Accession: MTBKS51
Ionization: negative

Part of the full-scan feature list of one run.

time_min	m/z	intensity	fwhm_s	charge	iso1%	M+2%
0.79	1397.308	7.4e1	3	-	-	-
0.80	128.955	2.7e3	4	1	3	10
0.80	302.834	8.4e2	2	-	-	-
0.80	218.874	5.2e2	2	-	-	-
0.80	476.715	4.0e2	2	-	-	-
0.80	472.756	3.0e2	2	-	-	-
0.80	904.476	1.9e2	3	-	-	-
0.81	131.081	1.3e2	5	-	-	-
0.81	790.619	1.2e2	2	-	-	-
0.82	173.101	4.8e2	2	-	-	-
0.83	131.043	7.5e2	2	-	-	-
0.83	104.032	5.6e2	2	-	-	-
0.83	333.058	1.7e2	6	-	-	-
0.84	108.901	4.6e2	2	-	-	-
0.84	127.048	2.6e2	2	-	-	-
0.85	135.919	2.0e2	2	-	-	-
0.85	162.936	1.2e3	2	-	-	-
0.85	245.039	3.5e2	3	-	-	-
0.85	197.915	2.1e2	3	-	-	-
0.85	128.033	1.0e2	4	-	-	-
0.85	540.721	7.4e1	3	-	-	-
0.85	469.779	6.1e1	3	-	-	-
0.86	102.054	7.0e1	3	-	-	-
0.87	107.993	5.8e1	4	-	-	-
0.88	353.088	7.1e1	3	-	-	-
0.89	165.037	8.5e1	4	-	-	-
0.90	602.995	1.4e2	5	-	-	-
0.90	135.028	7.7e1	4	-	-	-
0.90	299.027	5.6e1	3	-	-	-
0.91	566.049	9.2e1	3	-	-	-
0.91	700.967	7.2e1	4	-	-	-
0.92	565.039	5.4e2	13	-	-	-
0.92	397.979	1.7e2	2	-	-	-
0.92	261.072	1.2e2	6	-	-	-
0.92	318.735	9.1e1	4	-	-	-
0.92	126.906	7.8e1	5	-	-	-
0.93	262.054	5.4e2	2	-	-	-
0.93	232.885	2.3e2	4	-	-	-
0.93	425.073	9.1e1	3	-	-	-
0.93	263.061	6.8e1	2	-	-	-
0.93	607.064	4.3e1	5	-	-	-
0.93	202.033	4.2e1	4	-	-	-
0.94	781.184	9.7e2	2	1	31	-
0.94	404.098	9.1e2	2	1	17	-
0.94	377.079	7.2e2	3	1	18	36
0.94	819.138	3.8e2	3	1	35	-
0.94	574.998	2.8e2	4	-	-	-
0.94	1162.247	2.3e2	2	-	-	-
0.94	917.112	2.2e2	3	-	-	-
0.94	1294.141	1.3e2	4	-	-	-
0.94	194.929	1.1e2	3	-	-	-
0.94	551.178	6.6e1	2	-	-	-
0.94	535.027	6.6e1	12	-	-	-
0.94	1636.268	6.4e1	2	-	-	-
0.94	135.920	5.5e1	3	-	-	-
0.94	517.136	4.9e1	7	-	-	-
0.95	778.144	2.0e3	2	1	29	20
0.95	438.031	1.8e3	3	-	-	-
0.95	437.041	1.7e3	3	-	-	-
0.95	341.100	1.2e3	2	-	-	-
0.95	914.068	4.5e2	3	1	36	27
0.95	175.022	3.6e2	4	-	-	-
0.95	423.024	3.3e2	3	-	-	-
0.95	424.019	3.1e2	3	-	-	-
0.95	683.216	2.9e2	3	-	-	-
0.95	209.064	2.8e2	2	-	-	-
0.95	601.123	2.5e2	3	-	-	-
0.95	179.054	2.0e2	3	-	-	-
0.95	337.072	1.9e2	2	-	-	-
0.95	342.109	1.9e2	3	-	-	-
0.95	242.073	1.7e2	3	-	-	-
0.95	643.162	1.5e2	3	-	-	-
0.95	1099.125	1.3e2	3	-	-	-
0.95	760.066	1.1e2	3	-	-	-
0.95	538.984	1.0e2	3	-	-	-
0.95	189.001	9.9e1	3	-	-	-
0.95	503.156	6.6e1	2	-	-	-
0.95	113.027	5.1e1	3	-	-	-
0.95	649.171	4.9e1	4	-	-	-
0.95	129.017	4.5e1	5	-	-	-
0.95	346.055	3.8e1	3	-	-	-
0.96	911.033	7.8e2	3	1	33	43
0.96	571.957	6.7e2	4	-	-	-
0.96	897.018	1.8e2	2	-	-	-
0.96	573.957	1.8e2	4	-	-	-
0.96	537.988	7.2e1	3	-	-	-
0.96	1050.008	7.2e1	3	-	-	-
0.96	952.034	6.7e1	4	-	-	-
0.96	161.042	4.0e1	3	-	-	-
0.96	540.047	2.4e2	3	-	-	-
0.96	115.002	1.7e2	9	-	-	-
0.96	509.968	7.0e1	2	-	-	-
0.97	316.739	9.3e1	4	-	-	-
0.98	133.012	2.4e2	9	-	-	-
0.98	362.718	3.8e1	5	-	-	-
0.98	477.033	3.8e1	8	-	-	-
0.99	612.945	5.6e1	5	-	-	-
1.01	602.997	6.3e1	8	-	-	-
1.02	323.026	3.6e1	4	-	-	-
1.03	566.042	8.7e1	9	-	-	-
